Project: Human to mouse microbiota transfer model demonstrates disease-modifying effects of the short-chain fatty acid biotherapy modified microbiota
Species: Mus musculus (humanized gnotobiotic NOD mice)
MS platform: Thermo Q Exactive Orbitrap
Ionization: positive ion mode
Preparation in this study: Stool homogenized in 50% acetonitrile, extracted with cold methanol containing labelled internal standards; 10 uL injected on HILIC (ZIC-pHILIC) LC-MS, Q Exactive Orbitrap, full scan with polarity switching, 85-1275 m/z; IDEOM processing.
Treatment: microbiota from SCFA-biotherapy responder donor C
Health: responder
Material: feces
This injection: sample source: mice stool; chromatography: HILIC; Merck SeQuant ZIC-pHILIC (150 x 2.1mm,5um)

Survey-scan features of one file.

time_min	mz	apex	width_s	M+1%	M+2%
10.69	331.0996	1.4e6	51	-	-
10.69	116.0708	1.2e6	31	-	-
10.69	199.1082	1.1e6	28	-	-
10.70	300.1442	2.5e6	36	-	-
10.70	233.1004	2.4e6	15	-	-
10.70	240.0980	1.6e6	17	-	-
10.70	129.0549	1.6e6	18	-	-
10.70	111.0442	1.0e6	14	-	-
10.70	284.1613	1.0e6	20	-	-
10.70	352.1863	1.0e6	25	-	-
10.72	183.0850	4.8e6	13	-	-
10.72	333.1335	2.7e6	13	-	-
10.72	187.0719	2.3e6	17	-	-
10.72	350.1603	1.6e6	17	-	-
10.72	175.1083	1.6e6	26	-	-
10.72	354.1667	1.5e6	25	-	-
10.72	192.0663	1.1e6	39	-	-
10.72	317.1344	1.1e6	26	-	-
10.73	291.0850	2.4e6	11	-	-
10.73	211.0697	1.7e6	18	-	-
10.73	211.1181	1.5e6	23	-	-
10.73	408.1658	1.2e6	12	-	-
10.73	434.1252	1.1e6	13	-	-
10.73	355.1501	9.9e5	8	-	-
10.75	189.0875	4.8e6	29	-	-
10.75	217.0978	4.2e6	16	-	-
10.75	186.1131	3.3e6	15	-	-
10.75	256.1410	3.3e6	20	-	-
10.75	233.1132	1.5e6	18	-	-
10.75	581.1616	1.4e6	13	-	-
10.76	344.1648	1.7e6	20	-	-
10.76	208.1178	1.6e6	21	-	-
10.76	340.1589	1.5e6	24	-	-
10.76	459.0786	1.3e6	11	-	-
10.76	341.1840	1.2e6	13	-	-
10.76	274.0067	9.5e5	6	-	-
10.78	167.0820	3.8e6	15	-	-
10.78	196.0721	2.8e6	20	-	-
10.78	298.0902	2.3e6	15	-	-
10.78	329.1339	2.1e6	18	-	-
10.78	220.1084	1.6e6	18	-	-
10.78	147.0655	1.3e6	66	-	-
10.78	208.1346	1.0e6	12	-	-
10.78	508.1435	1.0e6	9	-	-
10.78	222.1342	9.8e5	11	-	-
10.78	288.1207	9.4e5	16	-	-
10.79	134.0602	2.4e6	15	-	-
10.79	148.0394	1.9e6	11	-	-
10.79	165.0762	1.4e6	16	-	-
10.79	92.0494	1.2e6	15	-	-
10.79	331.1499	1.1e6	23	-	-
10.79	182.1022	1.1e6	21	-	-
10.79	172.0608	1.1e6	25	-	-
10.81	498.1236	4.9e6	11	27	-
10.81	227.1283	4.2e6	15	-	-
10.81	144.0446	1.9e6	14	-	-
10.81	537.1704	1.8e6	9	-	-
10.81	368.1462	1.8e6	14	-	-
10.81	373.1610	1.7e6	15	-	-
10.81	116.0496	1.4e6	14	-	-
10.81	234.0879	1.4e6	9	-	-
10.81	242.1585	1.1e6	45	-	-
10.81	209.1179	1.0e6	10	-	-
10.82	415.1146	2.0e6	11	-	-
10.82	201.0877	1.6e6	29	-	-
10.82	188.1287	1.3e6	27	-	-
10.82	271.0697	1.1e6	5	-	-
10.82	332.1331	1.0e6	7	-	-
10.82	353.1334	9.9e5	25	-	-
10.82	250.0936	9.7e5	15	-	-
10.84	244.1294	4.5e6	17	-	-
10.84	187.0583	4.0e6	20	-	-
10.84	254.1385	2.8e6	13	-	-
10.84	288.1436	2.7e6	19	-	-
10.84	146.0717	2.1e6	26	-	-
10.84	378.1770	2.0e6	58	-	-
10.84	252.1596	1.3e6	14	-	-
10.84	271.0814	1.1e6	25	-	-
10.84	217.1080	1.0e6	45	-	-
10.84	350.1388	9.3e5	10	-	-
10.85	217.1187	5.1e6	25	-	-
10.85	208.0404	4.7e6	15	-	-
10.85	214.1191	2.5e6	16	-	-
10.85	243.0866	1.8e6	30	-	-
10.85	246.0167	1.6e6	15	-	-
10.85	222.0877	1.6e6	30	-	-
10.85	260.1028	1.3e6	16	-	-
10.85	337.1399	1.3e6	33	-	-
10.87	360.1650	3.8e6	24	-	-
10.87	454.2391	2.8e6	12	-	-
10.87	244.1549	1.9e6	17	-	-
10.87	280.1660	1.8e6	15	-	-
10.87	382.1624	1.1e6	9	-	-
10.88	205.0825	3.5e6	13	-	-
10.88	272.1251	2.8e6	40	-	-
10.88	300.1199	2.3e6	17	-	-
10.88	324.1119	2.0e6	14	-	-
10.88	559.1517	1.9e6	12	-	-
10.88	227.0641	1.8e6	13	-	-
10.88	497.1400	1.1e6	7	-	-
